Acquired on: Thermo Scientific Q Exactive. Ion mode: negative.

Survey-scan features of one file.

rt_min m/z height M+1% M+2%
10.33 126.905 4.9e5 - -
10.33 119.017 1.1e6 - -
10.34 383.123 7.0e5 21 -
10.34 114.936 3.8e5 - -
10.34 179.991 7.9e5 - -
10.34 98.967 4.1e5 - -
10.34 302.046 2.5e5 - -
10.35 116.111 7.6e5 - -
10.35 125.900 5.6e5 - -
10.36 116.031 8.7e5 - -
10.36 179.989 7.7e5 - -
10.36 235.954 2.6e5 - -
10.37 238.025 5.0e5 12 -
10.37 119.017 1.1e6 - -
10.37 265.044 5.7e5 11 -
10.38 118.014 1.2e6 - -
10.38 180.144 6.9e5 - -
10.38 71.014 5.8e5 - -
10.39 116.112 9.9e5 - -
10.39 116.033 6.2e5 - -
10.39 73.029 6.1e5 - -
10.39 130.135 3.3e5 - -
10.39 126.905 4.8e5 - -
10.41 106.041 4.1e5 - -
10.41 119.017 1.2e6 - -
10.43 119.976 2.3e5 - -
10.44 119.017 1.1e6 - -
10.44 116.032 1.4e6 - -
10.45 130.040 3.3e5 - -
10.46 201.077 4.4e5 13 -
10.47 180.145 4.9e5 10 -
10.47 116.111 1.5e6 5 -
10.48 119.017 1.2e6 - -
10.49 130.135 3.1e5 - -
10.50 143.035 2.7e5 - -
10.51 114.937 3.7e5 - -
10.51 179.991 3.4e5 - -
10.51 180.146 3.1e5 - -
10.53 126.905 5.4e5 - -
10.53 99.045 1.1e6 - -
10.54 119.017 1.2e6 - -
10.54 290.089 2.7e5 18 -
10.55 116.121 6.2e5 - -
10.55 73.029 5.5e5 - -
10.56 179.038 9.1e5 - -
10.56 101.061 6.5e5 - -
10.56 116.023 5.9e5 - -
10.56 126.905 5.6e5 - -
10.56 259.130 4.7e5 - -
10.56 114.937 4.1e5 - -
10.57 145.014 1.1e6 - -
10.58 106.041 8.6e5 - -
10.58 83.025 3.6e5 - -
10.59 357.110 6.4e5 - -
10.59 126.905 5.6e5 - -
10.59 111.009 4.7e5 - -
10.59 85.030 3.6e5 - -
10.60 176.984 2.1e5 - -
10.60 116.120 8.6e5 - -
10.61 114.937 4.3e5 - -
10.61 180.145 2.4e5 - -
10.62 116.121 8.0e5 - -
10.62 189.041 6.0e5 8 -
10.62 119.947 2.6e5 - -
10.63 101.061 5.6e5 - -
10.63 172.958 2.7e5 - -
10.63 116.024 8.9e5 6 -
10.64 126.905 5.8e5 - -
10.65 125.900 6.3e5 - -
10.66 95.980 2.4e5 - -
10.66 101.061 5.2e5 - -
10.66 76.970 2.6e5 - -
10.67 114.937 4.4e5 - -
10.68 119.017 1.2e6 - -
10.68 255.133 2.9e5 - -
10.68 117.069 7.4e5 - -
10.69 212.060 6.3e5 - -
10.69 134.895 6.9e5 - -
10.70 119.017 1.2e6 - -
10.70 106.041 4.7e5 - -
10.70 200.054 2.8e5 - -
10.70 156.064 6.7e5 8 -
10.70 231.088 6.5e5 - -
10.70 73.029 5.5e5 - -
10.71 118.076 8.1e5 - -
10.73 126.905 6.7e5 - -
10.73 125.900 6.7e5 - -
10.73 105.038 2.8e5 - -
10.73 292.034 5.4e5 - -
10.74 225.015 2.9e5 - -
10.74 294.030 2.3e5 - -
10.75 116.119 6.6e5 - -
10.75 136.892 2.5e5 - -
10.75 126.905 6.3e5 - -
10.76 106.041 4.4e5 - -
10.77 73.029 5.9e5 - -
10.77 116.120 8.2e5 6 -
10.77 134.895 7.3e5 - -
10.79 116.025 7.4e5 - -
10.80 126.905 6.3e5 - -
